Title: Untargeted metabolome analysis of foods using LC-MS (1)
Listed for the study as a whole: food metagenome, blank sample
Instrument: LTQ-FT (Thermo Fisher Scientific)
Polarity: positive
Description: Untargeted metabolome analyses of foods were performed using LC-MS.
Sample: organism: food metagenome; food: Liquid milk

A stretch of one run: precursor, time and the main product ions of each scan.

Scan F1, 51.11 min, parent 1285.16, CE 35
1258.7649: 100
1029.6146: 52
1037.6888: 48
1052.9612: 40
847.4498: 30
1086.9752: 26
1034.5813: 25
1218.1882: 20
990.0194: 19
714.6862: 16
1227.3573: 16
1234.6781: 14
1145.0580: 12
1078.2888: 12

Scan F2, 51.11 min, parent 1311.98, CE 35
1275.8297: 100
1194.3092: 56
1197.0623: 51
1000.0730: 38
1150.4467: 37
1222.6189: 11

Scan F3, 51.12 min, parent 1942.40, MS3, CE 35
1936.9578: 100
1927.4524: 38
1862.4631: 34
1853.7476: 30
1925.4331: 29
1871.7290: 26
1893.7952: 25
1911.2974: 24
1849.6780: 21
1904.0544: 17
1914.9504: 12
1913.7219: 8
1901.0127: 8
1926.7222: 7

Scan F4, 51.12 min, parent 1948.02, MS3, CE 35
1907.6394: 100
1900.4895: 95
1919.6160: 91
1884.1436: 74
1923.8147: 62
1934.7974: 50
1927.2168: 46
1903.5200: 45
1944.9233: 32
1859.4351: 31
1880.9319: 28
1895.5435: 25
1910.9768: 25
1922.2800: 20

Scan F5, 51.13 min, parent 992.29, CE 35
848.2439: 100
915.6714: 45
673.7317: 35
960.7358: 30
856.8025: 30
903.9607: 29
890.9897: 29
867.7113: 27
691.6951: 23
864.1294: 20
974.4020: 16
702.7682: 14
787.4010: 13
605.7372: 12

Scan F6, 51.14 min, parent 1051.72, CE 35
1037.5803: 100
982.3502: 79
1009.1671: 69
733.0682: 55
363.2530: 44
446.3282: 43
570.0588: 43
317.1210: 23
1035.3271: 21
608.3748: 21

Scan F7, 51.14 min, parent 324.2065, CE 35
268.2296: 100

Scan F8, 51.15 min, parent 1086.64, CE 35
1071.9734: 100
565.8605: 84
921.7189: 83
958.6252: 66
992.7173: 39
793.5456: 28
365.1743: 22
988.5365: 18
784.1062: 9

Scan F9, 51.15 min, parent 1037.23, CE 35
936.3503: 100
841.7914: 97
970.8059: 44
899.7410: 40
709.2019: 32
961.0541: 30
1008.8599: 19

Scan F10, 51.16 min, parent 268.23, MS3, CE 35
212.0454: 100
252.2730: 4

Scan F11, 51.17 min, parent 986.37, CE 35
965.6689: 100
917.6606: 89
956.8014: 57
942.8749: 44
954.8735: 41
870.6505: 39
967.5928: 38
864.7706: 36
936.4243: 35
632.9755: 31
969.7120: 30
906.1005: 28
517.7611: 27
694.8624: 24

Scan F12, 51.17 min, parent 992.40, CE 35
964.1448: 100
854.8209: 44
971.0428: 35
778.7173: 30
422.3386: 19
939.1835: 19
868.5856: 15
736.9680: 15
974.6510: 12
548.3599: 12
585.9675: 11
758.4306: 10
507.7451: 10
492.4002: 9

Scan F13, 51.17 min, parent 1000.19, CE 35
792.3425: 100
863.4929: 62
975.0806: 33
945.1884: 26
793.5167: 16
978.6161: 13
680.1190: 11
864.4297: 11
871.4901: 9
627.1295: 9
832.6194: 7
963.7664: 6
642.2428: 5
962.2791: 5

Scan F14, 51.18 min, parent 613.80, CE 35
596.9172: 100
595.5027: 53

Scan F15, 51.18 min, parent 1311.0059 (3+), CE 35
1909.6146: 100
1930.4426: 81
1990.6252: 74
1993.7971: 73
1900.9192: 73
1983.3744: 64
1923.8987: 51
1999.6940: 51
1966.0094: 48
1963.2947: 37
1969.9838: 36
1855.9130: 35
1859.0546: 35
1953.8312: 34

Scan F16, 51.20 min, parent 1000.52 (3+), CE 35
1068.4126: 100
1103.9324: 82
1906.4174: 66
1887.0027: 58
1975.3148: 37
863.4254: 33
1992.2096: 33
1941.9886: 30
1994.7819: 25
1937.9680: 24
792.4279: 23
1948.5138: 21
1930.7506: 20
1977.7531: 18

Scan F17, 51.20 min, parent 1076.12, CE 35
1054.7307: 100
1012.3412: 34
993.2097: 33
1053.0784: 24
651.0873: 20
1036.6868: 19
748.3975: 16
683.2348: 16
415.2626: 15
742.2832: 15
1026.3494: 13
899.4392: 13
977.7581: 10
987.6210: 8

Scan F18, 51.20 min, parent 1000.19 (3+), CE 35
1983.3365: 100
1068.2147: 45
1103.6792: 32
1991.7592: 29
1914.8107: 28
1932.2797: 26
1999.0784: 23
1883.2717: 20
1973.9369: 17
863.3766: 16
1963.6542: 14
1985.6991: 13
1941.4479: 13
1970.5989: 11

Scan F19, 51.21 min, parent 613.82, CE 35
558.9636: 100
471.4004: 53

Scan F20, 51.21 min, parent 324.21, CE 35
268.1714: 100

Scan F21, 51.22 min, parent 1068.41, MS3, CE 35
1054.6506: 100
1011.8290: 87
1051.1355: 66
1019.1809: 56
530.4702: 35
1036.7770: 33
653.8046: 32
936.0247: 30
1045.5886: 27
1035.7640: 25
881.6991: 23
1013.3010: 23
962.9501: 23
815.9326: 19

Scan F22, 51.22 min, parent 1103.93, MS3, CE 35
1089.6577: 100
1090.3601: 85
954.7478: 82
1026.1537: 74
890.6313: 69
1073.2709: 64
977.6121: 64
974.7495: 57
991.4058: 50
925.9264: 49
791.2756: 48
1042.1052: 47
926.5662: 46
1095.4353: 45

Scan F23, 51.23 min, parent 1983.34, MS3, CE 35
1979.1816: 100
1922.1262: 97
1950.1060: 74
1936.9756: 72
1903.4529: 68
1967.0198: 54
1895.6985: 52
1958.7710: 31
1969.1946: 28
1910.4636: 27
1967.6892: 26
1981.4871: 24
1923.7349: 24
1948.3748: 20

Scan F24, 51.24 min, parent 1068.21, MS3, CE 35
1050.9684: 100
1054.6931: 80
1036.8207: 56
1018.7002: 51
1011.7471: 48
1053.8325: 46
965.7063: 40
1012.6819: 37
886.1501: 35
1045.6409: 30
624.3964: 28
986.6660: 24
910.3922: 23
983.8899: 20

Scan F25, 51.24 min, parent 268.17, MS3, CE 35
212.1000: 100
252.0856: 7

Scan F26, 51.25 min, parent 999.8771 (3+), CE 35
1992.5441: 100
1103.8955: 52
1999.2635: 43
1068.2339: 35
1922.0031: 34
1993.7037: 24
1859.7527: 18
1982.6478: 16
792.2906: 14
1917.4667: 13
1910.2418: 11
1915.2162: 10
1980.2421: 9
1909.5621: 9

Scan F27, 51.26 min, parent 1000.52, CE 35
863.3925: 100
792.4363: 39
793.6311: 28
962.6764: 15
864.5215: 15
926.9237: 10
548.5128: 9
880.1676: 8
871.7264: 7
944.9061: 5
877.5822: 4
930.1881: 4
946.4492: 3
880.9761: 3

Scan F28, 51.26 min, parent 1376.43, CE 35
1242.7083: 100

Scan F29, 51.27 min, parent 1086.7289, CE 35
1070.4429: 100
1035.6565: 70
834.9712: 27
1034.8804: 14
669.6219: 13
1004.2554: 7

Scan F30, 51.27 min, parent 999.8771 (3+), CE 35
1993.5746: 100
1988.9620: 96
1916.2115: 84
1837.3181: 58
1994.5931: 29
1950.7415: 27
1966.4871: 27
1918.1786: 24
1973.6106: 20
1924.8368: 19
1946.7014: 18
1987.5940: 17
1983.0443: 14
1995.7584: 13
